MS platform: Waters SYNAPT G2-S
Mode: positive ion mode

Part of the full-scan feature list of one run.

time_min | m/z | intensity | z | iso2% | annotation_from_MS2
0.56 | 129.015 | 1.4e4 | - | - |
0.56 | 144.992 | 4.0e3 | - | - |
0.62 | 268.947 | 7.3e3 | - | - |
0.62 | 110.072 | 4.3e3 | - | - |
0.70 | 114.067 | 4.8e5 | - | - |
0.70 | 141.066 | 1.0e5 | - | - |
0.70 | 118.087 | 6.0e4 | - | - |
0.76 | 144.102 | 2.7e6 | 1 | - |
0.76 | 212.103 | 1.0e5 | - | - | C9H14N3O3+
0.76 | 124.087 | 2.5e4 | - | - |
0.76 | 132.066 | 8.9e3 | - | - |
0.76 | 130.087 | 7.5e3 | - | - |
0.76 | 182.058 | 6.2e3 | - | - |
0.76 | 156.078 | 6.0e3 | - | - |
0.76 | 166.084 | 5.8e3 | - | - |
0.76 | 180.895 | 5.4e3 | - | - |
0.76 | 102.055 | 3.7e3 | - | - |
0.76 | 123.056 | 3.6e3 | - | - |
0.85 | 229.155 | 6.8e5 | - | - |
0.85 | 204.123 | 1.2e5 | - | - |
0.85 | 153.066 | 5.5e4 | - | - |
0.85 | 142.087 | 3.2e4 | - | - |
0.85 | 150.078 | 1.9e4 | - | - |
0.85 | 217.155 | 1.4e4 | - | - |
0.85 | 188.103 | 1.2e4 | - | - |
0.85 | 217.129 | 1.0e4 | - | - |
0.85 | 100.076 | 7.5e3 | - | - |
0.85 | 187.058 | 7.5e3 | - | - |
0.85 | 168.063 | 6.5e3 | - | - |
0.85 | 128.071 | 6.2e3 | - | - |
0.85 | 116.071 | 5.4e3 | - | - |
0.85 | 160.134 | 5.1e3 | - | - |
0.85 | 341.047 | 4.2e3 | - | - |
0.85 | 125.072 | 4.2e3 | - | - |
0.85 | 154.050 | 4.1e3 | - | - |
0.85 | 322.038 | 3.8e3 | - | - |
0.85 | 162.022 | 3.6e3 | - | - |
0.91 | 130.050 | 1.2e4 | - | - |
0.91 | 267.059 | 8.8e3 | - | - |
0.91 | 112.051 | 4.4e3 | - | - |
0.99 | 215.016 | 9.3e4 | 1 | 2 |
0.99 | 393.982 | 1.1e4 | - | - |
0.99 | 236.998 | 1.0e4 | - | - |
0.99 | 423.007 | 8.9e3 | - | - |
0.99 | 153.041 | 6.9e3 | - | - |
0.99 | 313.064 | 3.9e3 | - | - |
0.99 | 148.040 | 3.5e3 | - | - |
1.04 | 367.149 | 4.1e4 | 1 | 3 |
1.04 | 202.119 | 2.5e4 | - | - |
1.04 | 231.145 | 1.3e4 | - | - |
1.04 | 139.003 | 8.6e3 | - | - |
1.04 | 201.956 | 7.6e3 | 1 | - |
1.04 | 240.096 | 5.5e3 | - | - |
1.04 | 240.109 | 5.3e3 | - | - |
1.04 | 389.131 | 4.9e3 | - | - |
1.04 | 230.186 | 4.7e3 | - | - |
1.04 | 247.107 | 4.3e3 | - | - |
1.10 | 160.108 | 3.0e4 | - | - |
1.10 | 146.081 | 2.8e4 | 1 | - |
1.10 | 344.059 | 2.5e4 | 1 | - |
1.10 | 119.050 | 9.9e3 | - | - |
1.10 | 165.055 | 9.0e3 | - | - |
1.10 | 123.044 | 7.9e3 | - | - |
1.10 | 235.119 | 7.8e3 | - | - |
1.10 | 147.044 | 6.3e3 | - | - |
1.10 | 384.114 | 6.2e3 | 1 | - |
1.10 | 383.094 | 4.7e3 | - | - |
1.10 | 212.054 | 4.6e3 | - | - |
1.10 | 407.115 | 4.0e3 | - | - |
1.18 | 216.032 | 2.1e4 | - | - |
1.18 | 262.038 | 2.1e4 | - | - |
1.18 | 231.084 | 1.6e4 | 1 | - |
1.18 | 136.076 | 1.5e4 | - | - |
1.18 | 204.134 | 1.4e4 | - | - |
1.18 | 284.019 | 1.3e4 | - | - |
1.18 | 247.129 | 9.3e3 | 1 | - |
1.18 | 182.081 | 8.3e3 | - | - |
1.18 | 204.063 | 5.8e3 | - | - |
1.18 | 306.001 | 5.2e3 | - | - |
1.18 | 367.062 | 5.0e3 | 1 | - |
1.18 | 199.021 | 3.7e3 | - | - |
1.18 | 303.069 | 3.6e3 | - | - |
1.24 | 241.155 | 5.4e4 | 1 | - |
1.24 | 171.088 | 1.2e4 | - | - |
1.24 | 185.067 | 9.3e3 | - | - |
1.24 | 157.072 | 6.8e3 | - | - |
1.24 | 221.064 | 4.0e3 | - | - |
1.32 | 170.093 | 4.1e4 | 1 | - |
1.32 | 245.161 | 1.4e4 | - | - |
1.32 | 253.116 | 4.2e3 | 1 | - |
1.38 | 153.066 | 1.3e5 | 1 | - |
1.38 | 174.124 | 6.5e4 | 1 | - |
1.38 | 326.087 | 3.5e4 | - | - | C14H16NO8+
1.38 | 136.040 | 2.5e4 | - | - |
1.38 | 330.059 | 1.1e4 | - | - |
1.38 | 150.055 | 7.5e3 | - | - |
1.38 | 154.050 | 7.4e3 | - | - |
1.38 | 196.097 | 6.1e3 | - | - |
1.38 | 348.068 | 5.2e3 | - | - |
1.45 | 173.079 | 3.7e4 | 1 | - |
1.45 | 144.066 | 1.8e4 | - | - |
1.45 | 171.063 | 4.3e3 | - | - |
1.51 | 343.063 | 5.0e4 | 1 | - |
1.51 | 276.144 | 4.8e4 | 1 | - |
1.51 | 182.067 | 2.7e4 | 1 | - |
1.51 | 239.100 | 2.5e4 | - | - |
1.51 | 166.050 | 8.0e3 | - | - |
1.51 | 184.060 | 5.7e3 | - | - |
1.51 | 167.032 | 5.3e3 | - | - |
1.51 | 359.037 | 4.9e3 | - | - |
1.51 | 365.045 | 4.6e3 | - | - |
1.51 | 112.076 | 4.2e3 | - | - |
1.51 | 140.082 | 3.6e3 | - | - |
1.57 | 203.082 | 3.0e4 | 1 | - | C11H11N2O2+
1.57 | 407.115 | 2.2e4 | 1 | - |
1.57 | 257.113 | 1.8e4 | - | - | C11H17N2O5+
1.57 | 221.092 | 1.6e4 | - | - |
1.57 | 175.087 | 1.5e4 | - | - |
1.57 | 218.139 | 1.3e4 | - | - |
1.57 | 130.066 | 1.0e4 | - | - |
1.57 | 157.076 | 7.8e3 | - | - |
1.57 | 158.061 | 6.0e3 | - | - |
1.57 | 145.050 | 5.9e3 | - | - |
1.57 | 232.064 | 4.1e3 | - | - |
1.65 | 167.057 | 1.6e5 | 1 | - | C6H7N4O2+
1.65 | 183.052 | 8.1e4 | - | - |
1.65 | 260.149 | 2.9e4 | - | - |
1.65 | 187.058 | 1.1e4 | - | - |
1.65 | 152.032 | 8.3e3 | - | - |
1.65 | 139.051 | 7.5e3 | - | - |
1.65 | 155.056 | 6.2e3 | - | - |
1.65 | 125.024 | 5.5e3 | - | - |
1.65 | 271.092 | 5.3e3 | - | - |
1.65 | 242.046 | 4.5e3 | - | - |
1.65 | 227.126 | 4.3e3 | - | - |
1.71 | 262.165 | 8.1e4 | - | - |
1.71 | 180.088 | 7.8e4 | - | - |
1.71 | 254.150 | 1.3e4 | - | - |
1.71 | 148.040 | 1.2e4 | - | - |
1.71 | 150.092 | 9.0e3 | - | - |
1.71 | 160.097 | 8.5e3 | - | - |
1.71 | 226.069 | 7.7e3 | - | - |
1.71 | 249.084 | 5.8e3 | - | - |
1.71 | 223.107 | 4.9e3 | - | - |
1.79 | 231.084 | 3.9e5 | - | - |
1.79 | 367.149 | 8.5e4 | - | - | C17H23N2O7+
1.79 | 217.105 | 4.7e4 | - | - |
1.79 | 346.222 | 1.8e4 | - | - |
1.79 | 334.185 | 1.3e4 | - | - |
1.79 | 150.055 | 1.1e4 | - | - |
1.79 | 227.103 | 7.0e3 | - | - |
1.79 | 165.066 | 4.7e3 | - | - |
1.79 | 230.080 | 4.3e3 | - | - |
1.85 | 120.081 | 3.2e5 | 1 | - | C8H10N+
1.85 | 302.160 | 5.7e4 | - | - |
1.85 | 166.087 | 4.4e4 | 1 | - |
1.85 | 137.046 | 3.6e4 | - | - |
1.85 | 103.055 | 3.6e4 | - | - |
1.85 | 417.100 | 3.1e4 | - | - |
1.85 | 333.115 | 3.0e4 | - | - |
1.85 | 253.116 | 2.4e4 | - | - |
1.85 | 169.098 | 1.2e4 | - | - |
1.85 | 401.141 | 1.1e4 | - | - |
1.85 | 184.097 | 8.2e3 | - | - |
1.85 | 170.081 | 7.1e3 | - | - |
1.85 | 107.049 | 5.7e3 | - | - |
1.85 | 213.075 | 5.2e3 | - | - |
1.93 | 148.113 | 1.3e5 | - | - |
1.93 | 121.029 | 6.8e4 | - | - |
1.93 | 126.092 | 4.8e4 | - | - |
1.93 | 279.134 | 4.4e4 | - | - |
1.93 | 171.063 | 3.9e4 | - | - |
1.93 | 237.123 | 2.7e4 | - | - |
1.93 | 219.113 | 1.6e4 | - | - |
1.93 | 213.124 | 1.6e4 | - | - |
1.93 | 223.096 | 1.5e4 | - | - |
1.93 | 240.123 | 1.3e4 | - | - |
1.93 | 327.068 | 1.1e4 | - | - |
1.93 | 192.102 | 1.1e4 | - | - |
1.93 | 157.084 | 8.4e3 | - | - |
1.93 | 132.081 | 8.0e3 | - | - |
1.93 | 381.078 | 7.5e3 | - | - |
1.93 | 254.102 | 6.9e3 | - | - |
1.93 | 146.097 | 6.4e3 | - | - |
1.93 | 194.118 | 6.3e3 | - | - |
1.93 | 180.065 | 6.2e3 | - | - |
1.93 | 129.055 | 4.3e3 | - | - |
1.93 | 160.076 | 3.6e3 | - | - |
1.99 | 181.072 | 5.9e5 | - | - | C7H9N4O2+
1.99 | 275.110 | 2.9e5 | - | - |
1.99 | 304.175 | 2.0e5 | - | - |
1.99 | 277.118 | 7.8e4 | - | - |
1.99 | 132.045 | 7.7e4 | - | - |
1.99 | 209.128 | 7.1e4 | - | - |
1.99 | 201.124 | 4.8e4 | - | - |
1.99 | 124.051 | 4.1e4 | - | - |
1.99 | 255.134 | 3.1e4 | - | - |
1.99 | 130.050 | 2.2e4 | - | - |
1.99 | 136.040 | 1.6e4 | - | - |
1.99 | 195.113 | 1.4e4 | - | - |
